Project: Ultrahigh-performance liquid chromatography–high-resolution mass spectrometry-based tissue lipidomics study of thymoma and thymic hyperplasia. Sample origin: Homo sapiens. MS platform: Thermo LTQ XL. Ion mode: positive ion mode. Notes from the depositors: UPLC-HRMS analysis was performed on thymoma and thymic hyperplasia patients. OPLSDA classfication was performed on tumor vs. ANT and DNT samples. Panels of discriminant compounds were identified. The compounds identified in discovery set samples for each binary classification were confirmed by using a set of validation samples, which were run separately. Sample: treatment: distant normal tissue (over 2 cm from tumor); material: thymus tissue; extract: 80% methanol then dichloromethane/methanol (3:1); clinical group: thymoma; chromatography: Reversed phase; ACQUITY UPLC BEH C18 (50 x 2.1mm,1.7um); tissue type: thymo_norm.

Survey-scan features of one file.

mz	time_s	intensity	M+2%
436.341	102	4.1e4	-
288.269	102	2.5e4	-
100.112	102	8.4e3	-
456.441	103	5.9e4	-
355.368	104	9.8e3	-
565.402	104	5.5e3	-
336.326	105	4.7e4	-
645.628	105	1.1e4	-
142.026	105	9.3e3	-
151.061	105	4.3e3	-
237.112	106	4.6e3	-
336.312	107	7.1e3	-
443.266	107	3.9e3	-
372.293	108	1.2e4	-
489.335	108	4.4e3	-
371.315	108	4.3e3	-
478.387	110	7.2e3	-
157.133	110	5.4e3	-
384.334	111	6.3e3	-
139.123	111	5.7e3	-
506.419	111	5.0e3	-
166.086	111	4.1e3	-
518.171	113	1.1e4	16
368.425	113	8.5e3	-
407.384	116	1.0e4	-
396.455	116	5.2e3	-
546.520	116	4.3e3	-
434.304	117	5.4e3	-
125.986	119	5.0e4	-
198.201	119	6.9e3	-
490.343	120	3.0e4	-
473.316	120	7.6e3	-
473.102	120	4.6e3	-
962.670	121	1.2e4	23
566.175	121	5.4e3	-
934.639	122	2.5e4	17
471.104	122	8.4e3	-
431.177	122	8.0e3	-
190.126	122	4.9e3	-
130.159	123	4.3e4	-
422.398	123	7.9e3	-
152.070	125	6.5e3	-
125.070	127	5.9e3	-
172.064	127	4.4e3	-
125.986	128	5.4e4	-
436.414	128	4.0e4	-
242.175	129	8.3e3	-
198.203	129	7.2e3	-
324.217	129	6.8e3	-
495.487	130	1.5e4	-
200.071	130	4.3e3	-
184.073	132	2.0e4	-
340.357	132	1.2e4	-
116.081	132	8.2e3	-
218.060	132	4.8e3	-
586.466	132	4.6e3	-
125.986	135	5.0e4	-
134.987	135	9.4e3	-
200.075	135	4.8e3	-
265.008	136	1.2e4	-
371.399	136	8.6e3	-
250.956	137	6.1e4	-
137.045	139	1.3e4	-
171.992	139	1.0e4	-
259.966	140	7.9e3	-
410.317	142	1.4e4	-
267.983	142	1.3e4	-
457.435	143	1.1e4	-
452.383	143	5.8e3	-
191.086	143	4.3e3	-
198.204	145	7.4e3	-
126.055	145	7.3e3	-
516.424	145	6.5e3	-
488.393	145	6.2e3	-
194.117	145	6.1e3	-
157.134	145	5.7e3	-
231.971	146	6.8e3	-
272.222	146	4.6e3	-
168.016	148	4.5e3	-
151.096	148	4.1e3	-
352.357	149	1.7e4	-
151.061	151	4.1e3	-
410.471	152	1.2e4	-
384.338	153	1.0e4	-
384.334	154	7.3e3	-
475.356	154	6.8e3	-
366.322	154	4.3e3	-
386.353	155	1.4e4	-
340.321	155	9.5e3	-
384.355	156	8.4e3	-
676.699	156	5.0e3	-
200.079	156	4.8e3	-
189.102	157	4.9e4	-
649.660	157	4.1e4	8
312.326	157	1.6e4	-
422.293	157	1.4e4	-
360.323	157	1.3e4	-
514.366	157	8.0e3	-
697.656	157	4.9e3	-
588.289	157	4.6e3	-
